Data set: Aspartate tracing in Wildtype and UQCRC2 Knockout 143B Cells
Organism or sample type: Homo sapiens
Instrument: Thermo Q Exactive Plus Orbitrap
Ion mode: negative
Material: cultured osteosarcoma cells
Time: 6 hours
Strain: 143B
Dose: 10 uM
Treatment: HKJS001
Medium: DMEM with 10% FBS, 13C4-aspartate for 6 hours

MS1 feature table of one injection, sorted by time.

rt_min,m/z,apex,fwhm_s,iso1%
1.71,241.072,2.6e4,10,-
1.71,235.137,2.4e4,6,-
1.73,236.096,1.6e5,9,10
1.73,157.128,9.1e4,30,-
1.73,239.059,9.1e4,32,-
1.73,823.582,6.8e4,25,-
1.73,311.150,4.8e4,20,-
1.73,283.251,3.7e4,19,-
1.74,285.134,4.0e4,13,-
1.74,378.166,3.2e4,14,-
1.74,223.133,3.2e4,39,-
1.74,263.141,2.3e4,10,-
1.76,745.558,7.2e4,23,-
1.76,299.259,7.0e4,20,15
1.76,125.899,6.4e4,9,-
1.76,207.138,6.2e4,14,-
1.76,243.196,5.9e4,16,-
1.76,249.149,5.6e4,18,-
1.76,111.007,4.7e4,20,-
1.76,353.048,4.5e4,12,-
1.76,522.283,4.3e4,23,-
1.76,835.590,4.1e4,17,-
1.76,162.957,3.4e4,61,-
1.76,313.129,2.8e4,7,-
1.76,701.507,2.6e4,7,-
1.76,882.622,2.5e4,7,-
1.76,557.328,3.9e4,22,-
1.76,294.179,3.1e4,33,-
1.78,116.070,1.9e5,62,-
1.78,211.133,1.1e5,19,-
1.78,157.115,9.2e4,29,-
1.78,248.079,6.1e4,12,-
1.78,808.603,5.6e4,41,-
1.78,285.206,3.8e4,23,-
1.78,126.055,3.5e4,14,-
1.78,239.128,3.5e4,29,-
1.78,251.165,3.3e4,22,-
1.78,105.033,3.3e4,7,-
1.78,99.080,2.9e4,9,-
1.78,253.123,2.8e4,9,-
1.78,152.034,2.7e4,6,-
1.78,299.222,2.7e4,12,-
1.78,875.620,2.7e4,6,-
1.78,255.124,2.6e4,12,-
1.78,141.018,2.5e4,6,-
1.79,524.299,3.7e4,27,-
1.79,437.267,3.6e4,35,-
1.81,157.128,7.9e4,19,-
1.81,197.154,5.5e4,46,-
1.81,119.034,3.8e4,19,-
1.81,186.157,3.8e4,28,-
1.81,115.002,3.1e4,112,-
1.81,215.164,3.0e4,10,-
1.81,184.097,2.7e4,9,-
1.81,201.149,2.5e4,12,-
1.81,253.144,1.9e5,10,15
1.83,209.154,2.1e5,9,15
1.83,556.325,1.2e5,27,-
1.83,236.078,3.9e4,9,-
1.83,99.924,3.8e4,17,-
1.83,164.107,3.3e4,6,-
1.83,871.655,3.2e4,17,-
1.83,156.138,2.5e4,7,-
1.83,130.058,2.5e4,6,-
1.83,248.973,2.4e4,3,-
1.83,98.948,2.3e4,6,-
1.85,157.115,8.6e4,7,-
1.85,874.617,5.9e4,20,-
1.85,188.110,5.5e4,7,-
1.85,329.190,5.4e4,11,-
1.85,133.065,5.3e4,211,-
1.85,365.139,3.8e4,17,28
1.85,97.064,3.6e4,12,-
1.85,93.030,3.3e4,10,-
1.85,93.036,3.1e4,7,-
1.88,165.040,2.2e5,23,-
1.88,873.670,1.1e5,42,-
1.88,832.607,6.0e4,32,-
1.88,409.235,5.0e4,33,-
1.88,287.222,4.6e4,13,-
1.88,149.008,4.5e4,26,-
1.88,166.039,2.8e4,9,-
1.88,257.139,2.5e4,17,-
1.88,181.122,2.4e4,7,-
1.90,74.005,5.4e4,10,-
1.90,834.623,3.7e4,20,-
1.90,273.134,3.6e4,19,-
1.90,179.070,3.0e4,26,-
1.90,149.096,2.7e4,10,-
1.90,178.086,2.3e4,7,-
1.90,282.207,2.3e4,7,-
1.93,117.033,5.9e4,9,-
1.93,177.091,4.1e4,31,-
1.93,99.080,2.9e4,17,-
1.95,132.055,1.7e5,10,-
1.95,145.050,1.4e5,7,-
1.95,120.055,8.3e4,12,-
1.95,118.040,5.7e4,9,-
1.95,163.061,5.7e4,13,-
1.95,82.040,5.0e4,4,-
